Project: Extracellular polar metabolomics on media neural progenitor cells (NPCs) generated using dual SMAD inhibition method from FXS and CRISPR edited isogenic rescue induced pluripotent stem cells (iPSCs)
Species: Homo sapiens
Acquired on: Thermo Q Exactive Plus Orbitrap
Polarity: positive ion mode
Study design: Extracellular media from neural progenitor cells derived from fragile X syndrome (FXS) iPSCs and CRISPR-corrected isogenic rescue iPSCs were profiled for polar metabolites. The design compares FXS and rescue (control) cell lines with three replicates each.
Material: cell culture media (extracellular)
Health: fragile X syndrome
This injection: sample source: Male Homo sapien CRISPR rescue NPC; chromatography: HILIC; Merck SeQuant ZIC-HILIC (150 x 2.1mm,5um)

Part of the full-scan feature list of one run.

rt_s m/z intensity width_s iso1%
749 131.086 3.2e5 19 -
749 462.247 1.8e5 13 -
749 130.081 1.1e5 10 -
749 130.091 9.7e4 12 -
749 140.070 6.6e4 22 -
749 285.069 6.0e4 29 -
749 195.134 5.5e4 14 -
749 122.096 5.2e4 68 -
749 152.082 4.4e4 19 -
751 169.094 4.6e5 17 -
751 358.200 3.1e5 14 17
751 298.197 2.2e5 30 -
751 331.165 1.7e5 19 -
751 282.202 1.7e5 152 -
751 316.190 1.3e5 20 -
751 173.128 1.3e5 25 -
751 183.080 1.3e5 87 -
751 212.105 8.0e4 27 -
751 267.113 7.8e4 27 -
751 251.135 7.0e4 26 -
751 293.218 6.7e4 19 -
751 192.138 5.5e4 59 -
751 105.115 5.1e4 26 -
752 280.186 3.9e5 30 -
752 315.187 2.5e5 17 -
752 312.212 2.0e5 144 -
752 359.163 1.5e5 16 -
752 337.169 1.5e5 22 -
752 413.164 1.3e5 20 -
752 353.146 1.2e5 23 -
752 225.090 9.3e4 19 -
752 176.139 8.0e4 25 -
752 326.228 7.1e4 68 -
752 116.118 6.0e4 29 -
752 214.099 6.0e4 56 -
752 150.091 5.1e4 22 -
752 439.276 4.7e4 13 -
752 192.170 4.2e4 12 -
752 279.101 4.0e4 32 -
753 226.086 2.1e5 30 -
753 147.107 1.9e5 16 -
753 148.110 1.9e5 17 -
753 112.076 1.6e5 29 -
753 147.118 1.1e5 23 -
753 477.270 9.3e4 13 -
753 147.121 7.9e4 12 -
753 103.123 7.8e4 33 -
753 365.105 6.0e4 95 -
753 388.341 5.9e4 140 -
753 499.253 5.7e4 13 -
753 221.017 5.7e4 114 -
753 459.302 5.4e4 7 -
753 114.105 4.5e4 30 -
753 313.175 4.3e4 25 -
753 505.256 4.3e4 16 -
755 126.103 3.8e5 13 -
755 210.108 2.0e5 29 -
755 82.066 1.2e5 32 -
755 481.016 8.5e4 27 -
755 255.155 8.1e4 30 -
755 231.181 7.3e4 59 -
755 217.166 6.0e4 27 -
755 185.128 5.9e4 9 -
755 215.157 4.7e4 16 -
755 278.247 4.1e4 35 -
756 149.117 1.2e5 17 -
756 118.091 9.9e4 63 -
756 239.160 6.0e4 111 -
756 225.123 4.9e4 12 -
756 345.036 4.9e4 12 -
756 168.102 4.6e4 14 -
756 163.123 4.0e4 16 -
756 197.092 3.8e4 17 -
758 250.051 2.9e5 38 -
758 111.044 1.2e5 85 -
758 118.083 7.1e4 39 -
758 225.052 6.3e4 30 -
758 182.023 6.2e4 111 -
759 192.102 1.8e5 29 -
759 203.223 7.6e4 78 -
759 180.102 7.1e4 104 -
759 211.144 6.3e4 36 -
759 269.190 6.1e4 48 -
759 166.134 5.4e4 13 -
759 281.190 5.2e4 20 -
759 142.050 5.1e4 16 -
759 201.160 4.9e4 9 -
759 241.179 4.6e4 16 -
759 179.081 4.5e4 13 -
759 267.058 4.5e4 22 -
759 171.076 4.1e4 26 -
761 164.107 4.5e4 26 -
761 145.170 3.7e4 17 -
762 363.046 2.1e5 29 -
762 209.074 8.6e4 33 -
764 231.069 6.7e4 30 -
764 375.937 5.4e4 20 -
764 215.102 4.6e4 9 -
764 148.087 4.6e4 13 -
764 193.122 4.4e4 13 -
